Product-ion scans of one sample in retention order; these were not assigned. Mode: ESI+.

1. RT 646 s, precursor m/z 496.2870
89.057 36
99.079 34
121.108 47
131.064 35
135.085 54
157.984 55
166.121 55
172.140 97
210.083 69
256.232 31
263.097 51
266.226 39
291.191 51
294.286 36
295.190 31
303.139 30
341.175 30
357.210 39
359.200 100
370.191 35
371.215 58
374.263 49
381.217 32
385.264 30
415.285 32
429.268 45
451.222 45
451.333 32
455.284 32
455.309 45
456.288 46
456.327 76
459.361 36
467.810 36
479.251 45
483.833 34

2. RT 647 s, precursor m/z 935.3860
331.210 85
413.341 22
421.187 25
485.183 27
556.174 31
587.610 40
588.995 26
606.236 64
608.112 56
628.166 22
637.185 35
649.417 50
690.950 22
693.297 22
704.914 25
730.775 22
769.229 25
774.452 24
801.514 29
808.023 35
810.293 25
835.474 35
865.164 45
876.996 24
888.694 27
889.008 44
889.331 33
890.351 100
890.473 50
893.456 25
894.937 26
904.008 25
907.627 31
915.151 36
924.452 29
926.751 25

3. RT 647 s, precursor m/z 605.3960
144.084 76
189.025 47
235.163 49
247.138 39
302.254 71
307.942 43
334.179 100
365.102 51
366.818 47
375.141 47
380.020 45
393.229 49
401.155 41
437.277 39
469.135 43
474.325 65
514.921 47
532.413 39
542.118 47
542.355 49
556.651 53
559.027 41
561.328 55
563.894 43
565.334 39
570.417 55
574.845 69

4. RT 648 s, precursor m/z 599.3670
89.057 41
112.115 41
133.092 37
137.056 51
138.045 37
150.109 61
164.103 51
176.110 42
177.113 44
179.075 41
183.224 100
209.089 37
269.994 37
281.203 47
305.091 37
313.273 41
346.151 51
347.218 49
363.445 42
368.911 39
371.220 71
386.186 44
398.155 39
412.126 37
416.155 41
445.232 39
446.766 47
465.125 41
470.876 51
492.306 44
520.375 49
529.285 63
540.189 51
562.834 47
581.538 42
584.973 37

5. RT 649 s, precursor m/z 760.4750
87.051 27
117.066 8
117.091 5
160.065 9
174.001 6
191.130 5
270.855 7
329.165 8
332.338 6
347.854 6
404.306 6
431.278 6
436.223 9
441.005 11
460.400 7
466.267 8
477.426 10
543.320 7
551.318 7
585.369 9
597.226 9
633.571 9
635.364 17
668.437 11
672.339 11
672.432 6
674.188 6
707.303 10
715.453 6
718.325 12
719.089 12
731.437 7
739.707 9
743.443 7
744.311 7
760.475 100

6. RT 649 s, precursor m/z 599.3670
133.088 100
177.135 38
225.053 33
236.212 34
240.093 44
250.155 39
322.267 39
338.963 38
375.255 36
385.185 66
400.992 39
401.050 39
407.303 38
411.675 38
431.207 43
432.137 44
439.282 43
441.320 36
445.745 39
448.022 41
451.302 46
459.686 44
479.305 36
516.488 61
527.320 33
539.511 61
558.232 38
559.254 48
564.386 48
571.410 34
572.351 41
577.292 46
581.268 33
581.503 33

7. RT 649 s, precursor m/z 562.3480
99.045 43
113.138 66
116.087 57
121.102 64
125.135 64
151.151 70
172.116 59
180.101 41
191.079 75
191.127 43
261.040 43
265.130 66
281.124 46
301.183 54
304.046 59
323.185 61
352.204 73
372.757 43
377.201 41
385.189 79
396.154 100
412.245 57
417.189 57
435.446 50
452.269 71
464.296 52
466.272 89
467.267 77
475.158 52
503.283 45
503.304 48
538.819 45

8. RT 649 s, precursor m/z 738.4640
116.084 4
119.085 4
193.093 4
215.092 6
274.174 6
320.096 6
325.178 4
390.206 3
398.160 4
408.147 3
423.239 7
459.062 4
462.191 4
491.212 4
500.694 7
505.001 4
516.802 6
521.126 8
529.293 4
533.728 4
559.935 9
575.450 5
577.849 4
621.315 7
625.395 4
641.396 6
657.649 4
665.508 6
698.223 4
699.395 4
702.403 5
710.896 4
721.048 4
721.509 6
738.471 100

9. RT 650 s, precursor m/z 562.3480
93.070 72
112.114 72
128.070 56
149.135 100
168.137 50
174.999 44
177.156 56
178.128 42
196.180 58
211.079 80
219.138 70
239.232 72
261.045 70
311.315 48
320.971 50
331.203 48
339.169 52
386.971 54
397.375 56
398.380 60
428.199 60
447.369 70
454.259 90
463.236 68
480.302 48
517.353 42
523.030 48
523.305 100
526.823 60
535.447 66
544.304 66
544.334 64
544.382 68
545.411 48

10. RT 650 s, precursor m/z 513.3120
111.115 29
133.093 37
170.084 43
178.121 71
231.056 29
261.960 28
270.305 28
278.122 45
301.147 54
313.143 36
319.225 41
325.179 34
334.083 37
385.197 32
395.232 28
404.738 34
408.330 43
409.040 36
411.268 34
413.209 29
415.272 28
415.365 29
431.406 32
432.011 33
432.171 30
464.290 30
468.263 32
468.394 43
472.288 100
496.311 46

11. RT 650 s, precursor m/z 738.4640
87.081 5
105.069 5
118.093 5
155.106 4
163.025 5
184.131 4
200.099 5
252.830 4
292.068 5
366.210 11
377.328 4
391.126 5
391.176 6
411.279 5
450.235 4
450.868 6
468.180 5
484.126 5
521.173 4
540.329 4
570.117 4
599.507 4
609.050 4
628.831 4
637.242 4
666.436 9
684.444 4
694.015 4
697.269 10
697.440 6
698.203 4
708.043 6
710.891 6
710.916 10
720.381 4
738.461 100

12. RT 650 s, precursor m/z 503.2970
112.122 22
205.927 75
236.069 19
246.150 24
269.188 25
303.166 23
305.924 25
321.128 21
321.145 27
330.296 20
340.287 83
343.185 20
373.292 22
379.157 100
380.148 36
380.161 96
381.166 98
381.177 54
406.213 31
416.275 48
421.184 42
425.258 19
428.243 20
439.209 19
447.192 19
447.254 31
458.445 44
462.333 24
466.292 22
466.950 25
467.306 55
467.818 22
474.297 68
485.384 20
486.211 23
501.697 20

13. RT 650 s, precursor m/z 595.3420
94.067 5
111.085 6
126.109 6
147.078 6
175.074 5
220.141 6
315.188 5
326.932 10
358.784 9
371.233 7
372.186 7
385.194 10
390.299 5
392.747 5
416.140 7
419.162 9
421.258 5
449.288 13
449.313 5
454.292 6
458.432 5
461.307 5
462.841 5
463.331 5
464.318 6
475.291 13
480.133 5
511.167 5
529.333 5
534.285 6
551.302 9
560.304 5
561.375 5
562.043 6
576.700 10
595.345 100

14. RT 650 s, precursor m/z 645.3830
111.049 34
134.086 39
145.092 41
186.124 76
199.165 34
238.199 77
253.216 64
368.432 46
374.311 30
386.202 34
396.267 47
428.742 100
435.267 44
443.252 44
452.149 41
453.111 40
489.213 34
515.078 40
528.575 34
565.130 30
568.293 59
588.690 36
603.355 64
605.014 34
605.307 30
605.347 74
622.403 33
631.004 50
637.438 49

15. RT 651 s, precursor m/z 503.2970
100.080 22
128.073 22
131.079 53
165.086 35
174.074 35
190.116 27
206.110 25
210.229 28
219.056 26
247.248 27
265.130 31
304.836 33
313.197 60
329.289 26
347.158 25
348.239 24
374.195 35
377.248 22
379.161 30
380.165 99
381.166 79
386.154 27
386.190 56
387.169 49
416.249 27
418.272 22
439.356 25
441.259 28
444.365 22
463.795 22
467.297 100
467.321 73
467.805 83
485.374 31
490.783 43

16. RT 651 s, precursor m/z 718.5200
109.098 3
184.079 6
220.166 6
368.943 4
377.161 3
408.262 6
442.440 4
466.165 2
489.355 4
495.203 3
495.273 3
501.264 3
504.351 3
532.294 4
536.295 2
563.497 3
577.518 100
577.551 7
578.525 36
578.547 7
579.522 3
624.338 3
636.958 3
655.249 3
659.252 2
659.431 3
661.304 2
672.399 3
677.801 3
679.171 4
701.449 3
702.395 2
716.843 3

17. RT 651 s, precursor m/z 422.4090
83.087 5
83.092 5
90.974 4
96.077 3
113.094 4
161.967 3
171.003 3
211.147 3
236.167 5
239.138 3
255.223 3
299.158 5
300.871 4
322.242 3
323.165 7
323.276 4
323.326 4
324.276 4
324.288 8
340.360 100
340.377 22
341.225 3
341.360 22
377.233 4
381.113 4
381.225 19
381.252 19
382.125 4
382.210 3
399.299 7
404.422 3

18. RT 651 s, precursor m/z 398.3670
70.064 2
72.082 46
97.103 3
118.086 100
119.087 2
157.064 5
171.003 3
202.175 2
220.214 3
315.178 3
329.194 2
357.248 3

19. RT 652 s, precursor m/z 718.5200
139.159 7
231.066 6
265.264 11
301.291 7
313.276 7
336.204 7
338.202 8
340.310 6
346.836 6
383.210 16
389.184 5
408.394 6
437.217 6
455.150 5
455.293 5
462.275 5
482.323 8
546.379 5
563.523 16
564.510 15
577.516 100
577.537 89
578.537 67
589.581 5
592.298 6
638.212 6
638.303 7
639.458 5
659.386 5
677.427 7
688.870 9
692.190 6
697.371 8

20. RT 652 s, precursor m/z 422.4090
82.948 6
100.040 9
109.099 9
123.112 5
131.084 5
139.024 6
147.077 5
161.974 5
217.198 5
227.064 6
240.264 6
245.185 5
256.052 5
272.998 5
275.137 7
299.958 5
303.168 9
304.173 6
305.327 5
316.277 6
324.269 5
327.136 6
332.251 5
339.212 5
340.221 7
340.359 100
351.188 6
363.247 5
364.223 6
365.295 5
381.208 9
382.254 5
383.166 5
385.084 5
405.218 6
409.326 5

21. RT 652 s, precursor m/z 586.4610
69.071 22
107.082 34
131.069 21
149.035 100
149.064 45
167.127 27
177.116 21
285.238 33
310.170 27
368.127 39
386.186 46
388.203 26
391.165 23
399.332 24
400.231 27
415.330 30
422.775 50
446.307 31
460.800 24
465.135 27
467.065 21
470.293 26
470.725 33
474.264 28
482.243 21
504.364 22
504.404 43
558.292 24
577.919 56

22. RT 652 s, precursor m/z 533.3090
85.064 52
127.042 46
162.100 44
207.042 42
228.057 42
265.195 62
309.157 66
351.765 100
352.200 50
361.808 56
362.890 52
380.121 44
389.028 80
399.279 54
406.325 78
407.204 52
428.197 48
428.229 52
445.362 42
451.804 66
452.536 54
460.813 86
465.300 50
472.414 44
490.198 54
492.282 80
492.325 62
507.242 50
513.207 74
516.398 66

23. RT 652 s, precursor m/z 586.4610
102.069 38
115.079 34
134.093 20
137.061 16
230.109 17
233.941 17
238.057 16
247.017 16
255.051 24
312.181 18
313.196 25
352.107 16
371.181 16
376.699 18
385.186 25
413.114 25
423.444 16
423.894 43
439.295 17
442.927 16
444.135 23
445.262 32
460.088 26
464.214 16
477.290 20
482.296 23
499.970 17
504.422 56
505.112 23
546.310 28
547.274 16
555.438 30
557.319 19
569.468 21
586.461 100

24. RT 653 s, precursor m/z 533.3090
90.995 36
142.055 28
174.072 28
178.215 28
180.177 46
214.127 42
223.105 35
246.148 63
265.138 28
329.984 47
334.145 28
368.140 38
386.179 42
407.106 31
409.240 51
418.238 29
419.221 47
420.744 36
428.205 50
447.172 38
449.206 33
449.243 36
463.114 35
465.290 60
475.249 35
477.317 29
481.754 28
493.253 47
493.315 57
493.353 90
496.811 31
516.298 100
516.988 44
533.306 95

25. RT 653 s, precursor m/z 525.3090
133.083 33
154.123 20
156.100 22
160.832 20
194.059 25
208.086 38
213.079 24
239.158 19
239.201 20
289.149 28
326.205 30
354.167 26
357.106 100
370.294 20
375.042 22
380.821 21
386.180 28
419.314 24
422.251 38
425.135 18
443.019 22
443.136 19
443.160 56
443.176 34
443.900 24
444.151 54
457.196 20
465.327 19
481.352 47
484.346 33
489.352 34
490.315 26
497.391 33
511.846 21
515.195 20

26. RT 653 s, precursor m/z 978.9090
115.076 2
131.079 3
187.074 2
388.296 2
407.199 4
551.318 2
622.822 3
654.973 2
695.537 3
707.287 4
726.994 3
741.396 2
759.095 3
772.464 3
782.317 2
812.470 3
816.879 2
832.697 3
839.045 4
865.000 3
878.416 2
897.890 2
897.933 3
903.436 4
933.488 3
935.359 3
936.487 4
960.624 2
963.582 2
965.096 5
978.901 100

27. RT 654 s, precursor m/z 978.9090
131.064 4
234.180 4
267.195 3
352.167 4
363.161 6
401.124 4
401.221 5
412.279 4
446.196 4
453.164 5
477.272 4
569.215 5
616.123 5
692.523 4
695.452 4
730.967 3
747.382 4
766.267 5
808.940 3
811.483 3
823.816 4
855.982 5
862.270 4
898.943 3
911.626 4
923.179 3
933.112 4
958.350 5
970.480 4
978.899 100

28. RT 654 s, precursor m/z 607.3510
114.056 34
189.067 35
224.108 44
264.128 35
342.171 69
359.304 37
367.220 35
385.175 40
398.217 31
419.267 91
464.697 41
476.445 35
480.171 68
489.142 100
513.203 41
529.318 32
532.367 31
536.410 41
563.108 35
564.290 34
567.152 32
569.390 32
571.326 32
578.321 57
589.493 35
593.310 71

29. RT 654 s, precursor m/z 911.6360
107.966 3
123.118 1
249.066 1
259.129 2
453.315 1
465.067 1
506.341 1
540.747 1
543.269 1
573.502 1
610.135 3
715.268 3
723.068 2
731.195 1
747.642 1
783.374 2
787.958 1
795.487 2
828.110 1
828.982 1
830.939 1
847.773 1
852.484 3
853.083 1
876.275 1
887.919 2
896.169 2
904.290 1
911.630 100

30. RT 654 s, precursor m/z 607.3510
105.071 46
115.070 32
182.137 61
189.088 100
207.060 28
242.852 28
245.078 42
246.118 49
259.042 34
278.113 28
280.254 28
304.137 30
329.146 30
385.184 35
401.145 28
415.334 59
428.182 44
432.284 63
478.249 28
485.114 31
502.897 30
511.582 37
527.414 31
542.313 45
542.639 35
543.582 34
551.162 32
562.345 72
578.293 28

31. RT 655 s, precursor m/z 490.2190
106.075 17
107.965 17
109.104 18
136.111 16
138.063 32
142.125 17
151.113 16
159.125 26
200.079 21
215.126 16
237.102 26
267.075 38
287.122 16
305.191 18
349.217 23
361.193 19
365.207 18
371.159 18
376.325 17
387.317 68
408.359 16
422.225 17
427.322 26
431.065 36
431.273 100
444.335 20
450.660 22
463.400 18

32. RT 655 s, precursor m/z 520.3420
59.052 13
81.074 6
227.119 11
229.093 8
236.936 11
250.141 43
251.134 5
254.144 7
254.255 8
257.079 9
275.137 7
297.024 6
311.030 13
311.187 7
320.229 6
325.049 6
339.053 9
339.064 7
353.082 6
397.137 67
398.133 35
398.148 13
415.145 6
438.151 36
438.168 100
439.154 15
439.166 23
440.151 11
459.318 6
466.343 6
479.322 11
479.342 5
480.280 6
485.356 6
485.948 6
503.138 6

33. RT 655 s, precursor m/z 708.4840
133.085 44
140.072 53
159.097 47
169.081 42
258.993 71
273.167 62
297.144 40
305.126 44
327.214 62
338.204 73
372.140 67
385.127 71
393.051 40
420.116 62
425.882 51
426.263 73
431.261 42
442.091 42
528.131 100
573.722 51
577.004 62
579.260 60
602.309 64
610.227 51
623.356 44
649.245 53
651.408 47
655.350 47
662.402 49
673.410 42
679.447 89
679.657 96
690.416 58

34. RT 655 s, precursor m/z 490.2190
81.071 46
97.064 23
127.115 41
133.986 45
150.126 32
172.066 24
202.123 24
211.035 27
213.104 26
223.033 31
223.063 31
224.167 36
239.149 27
240.242 24
242.051 26
267.065 27
318.794 33
348.210 29
360.169 29
362.145 31
363.159 26
363.175 28
397.121 27
404.216 32
408.116 31
408.279 24
445.349 100
454.340 33
455.333 36
490.226 55

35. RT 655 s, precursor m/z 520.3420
96.926 6
105.068 6
138.086 6
157.105 8
184.077 6
196.141 6
215.206 7
219.070 7
235.095 12
246.081 8
247.844 9
250.145 15
250.158 14
251.147 6
251.207 8
261.019 6
262.110 6
264.148 6
272.163 9
274.136 15
288.140 13
297.015 13
337.046 7
341.082 10
382.129 7
395.100 7
396.069 7
397.131 70
416.185 10
438.163 100
440.161 6
444.283 6
463.728 9
480.517 6
481.338 11
503.266 11

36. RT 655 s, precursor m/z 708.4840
146.037 2
200.130 2
300.086 3
309.128 2
325.091 4
332.158 2
375.053 2
385.174 2
385.193 6
404.727 3
411.225 2
437.372 2
462.121 2
471.096 3
490.289 2
491.356 2
493.891 2
493.919 2
500.334 2
507.296 2
524.612 2
534.764 2
570.318 3
573.306 2
588.415 2
595.351 2
609.312 2
651.425 2
660.817 2
668.318 2
669.291 2
672.507 2
674.239 2
691.326 2
694.243 2
708.494 100

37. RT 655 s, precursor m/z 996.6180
178.125 5
225.125 4
227.127 6
251.150 7
265.157 4
265.169 9
328.184 7
373.218 13
383.259 5
401.234 4
408.208 5
409.184 5
443.248 4
533.302 4
617.396 7
639.354 4
656.079 6
683.000 4
689.905 5
740.506 4
751.945 4
755.927 6
763.227 7
797.223 5
817.370 5
831.527 4
881.742 4
889.278 10
902.339 5
914.755 5
914.999 4
917.252 7
934.936 5
972.849 5
979.561 6
996.606 100

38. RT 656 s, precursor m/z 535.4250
110.058 5
112.054 3
128.075 8
131.088 2
173.080 3
182.162 8
210.148 100
210.161 26
211.139 2
211.152 11
226.213 6
227.071 2
247.060 3
281.128 3
308.294 10
317.098 2
325.160 4
326.300 8
326.324 12
332.075 3
336.251 18
366.232 4
391.143 3
392.359 2
405.353 3
413.813 5
414.195 3
417.315 2
436.360 3
437.343 6
494.146 2
494.250 5
496.316 4
521.232 3
523.129 2

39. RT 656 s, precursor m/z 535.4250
110.066 6
111.043 4
121.109 6
128.070 19
144.089 5
182.150 5
209.191 5
210.148 100
211.116 3
211.154 10
223.104 2
227.212 6
259.152 3
259.169 2
265.106 3
274.121 3
308.144 3
308.295 3
309.300 4
326.311 13
335.151 3
336.244 4
336.256 8
354.277 3
385.308 2
413.810 8
435.362 12
435.812 2
436.344 3
436.357 2
437.351 5
483.288 2
489.279 3
490.355 2
500.366 3
518.333 2

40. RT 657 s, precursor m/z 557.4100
112.117 51
115.079 75
131.081 45
134.098 94
218.921 40
237.076 40
313.264 42
344.204 51
359.320 40
363.357 57
375.741 74
385.147 53
401.329 45
414.246 45
427.192 40
431.848 40
437.297 62
450.306 42
463.217 74
475.383 45
475.400 43
513.275 51
516.344 62
517.314 100
520.494 58
530.370 47
541.970 51

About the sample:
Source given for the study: cover crops
Preparation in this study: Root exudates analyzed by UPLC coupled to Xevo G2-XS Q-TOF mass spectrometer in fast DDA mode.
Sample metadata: material: root exudate
Project: CoverCrop RootExudates LCMS/MS DDA
